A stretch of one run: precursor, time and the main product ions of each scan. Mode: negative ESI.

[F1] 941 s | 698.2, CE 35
Peak m/z     Rel. Int.
-------------------------
347.3        73
375.3        58
413.3        62
423.4        100
445.5        71
455.4        65
465.5        56
468.3        87
493.6        58
497.5        58
502.8        56
505.5        56
512.4        98
513.4        67
529.4        65
597.5        77
617.5        67
637.8        94

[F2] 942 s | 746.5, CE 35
Peak m/z     Rel. Int.
-------------------------
254.5        100
280.7        8
282.7        49
318.3        20
326.0        18
414.5        9
436.1        39
451.5        39
458.3        11
470.5        31
478.6        16
482.5        13
502.6        14
507.9        44
538.5        9
562.5        18
626.6        14
746.5        42

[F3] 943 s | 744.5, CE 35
Peak m/z     Rel. Int.
-------------------------
254.5        68
280.6        100
282.6        37
299.5        12
324.6        15
354.5        16
411.4        8
424.6        16
479.6        46
488.4        7
516.4        7
598.4        8
624.6        8
638.6        10
644.8        8
673.5        8
724.6        53
744.8        12

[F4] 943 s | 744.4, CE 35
Peak m/z     Rel. Int.
-------------------------
254.6        45
280.7        100
282.6        15
308.8        13
320.8        10
342.4        11
355.7        8
368.4        4
382.7        10
391.5        4
479.6        22
505.7        17
506.5        5
514.5        7
519.6        8
556.1        10
744.2        10

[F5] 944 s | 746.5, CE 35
Peak m/z     Rel. Int.
-------------------------
254.6        88
280.6        15
282.4        27
360.6        15
422.4        15
434.4        15
444.5        37
446.5        17
480.5        15
490.9        29
496.3        15
502.8        22
507.8        57
542.6        15
562.5        27
706.7        22
726.7        21
746.4        100

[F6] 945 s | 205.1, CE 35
Peak m/z     Rel. Int.
-------------------------
116.4        37
120.2        81
120.9        5
129.0        14
136.3        15
140.6        19
144.3        35
156.2        17
158.8        24
160.4        35
161.0        17
164.4        74
184.3        100
184.9        27
189.4        24

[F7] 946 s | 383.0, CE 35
Peak m/z     Rel. Int.
-------------------------
204.6        8
210.1        9
232.4        8
234.5        7
238.4        25
258.6        8
278.4        12
294.3        9
298.2        19
300.5        8
302.4        42
314.4        29
316.4        16
318.5        9
322.4        100
334.4        24
342.4        87
362.5        80

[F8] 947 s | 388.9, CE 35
Peak m/z     Rel. Int.
-------------------------
156.5        13
198.4        26
238.4        10
240.5        43
244.5        11
260.2        11
264.4        29
282.6        27
284.5        12
298.0        15
300.5        19
304.4        31
308.4        34
320.5        24
328.4        100
342.7        30
348.4        75
368.5        58

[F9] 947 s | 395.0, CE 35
Peak m/z     Rel. Int.
-------------------------
176.3        13
240.5        10
250.4        15
271.5        11
290.4        21
303.5        20
306.4        31
308.4        11
310.5        14
314.4        88
316.3        29
324.8        14
326.5        21
328.4        10
330.4        10
334.5        85
354.5        100
374.4        90

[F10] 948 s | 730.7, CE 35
Peak m/z     Rel. Int.
-------------------------
254.7        61
316.3        21
321.8        36
358.6        35
392.6        25
406.6        25
418.2        62
442.4        37
464.6        23
470.4        27
473.8        50
491.9        57
502.4        22
526.5        29
590.5        25
690.6        32
710.7        36
730.7        100

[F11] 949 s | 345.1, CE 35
Peak m/z     Rel. Int.
-------------------------
154.2        10
196.4        48
238.4        100
298.5        14
304.4        6
324.5        7

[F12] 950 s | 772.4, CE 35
Peak m/z     Rel. Int.
-------------------------
280.6        44
282.6        35
298.5        9
308.8        83
310.8        9
334.4        19
387.4        9
420.6        9
456.4        9
494.5        9
507.8        32
520.6        11
532.3        10
534.6        10
548.6        18
692.7        17
752.6        12
772.2        100

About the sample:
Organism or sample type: Mus musculus
Mass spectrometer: ABI Sciex 5500 QTrap
Sample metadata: time: embryonic day 18.5; material: embryonic eye lens; genotype: Gpx4 knockout; method: EMS with IDA, negative mode, C18; chromatography: Reversed phase; Thermo Accucore C18 (100 x 4.6mm, 2um); sample source: Eye lens tissue
Data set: Deficiency in glutathione peroxidase 4 (GPX4) results in abnormal lens development and newborn cataract
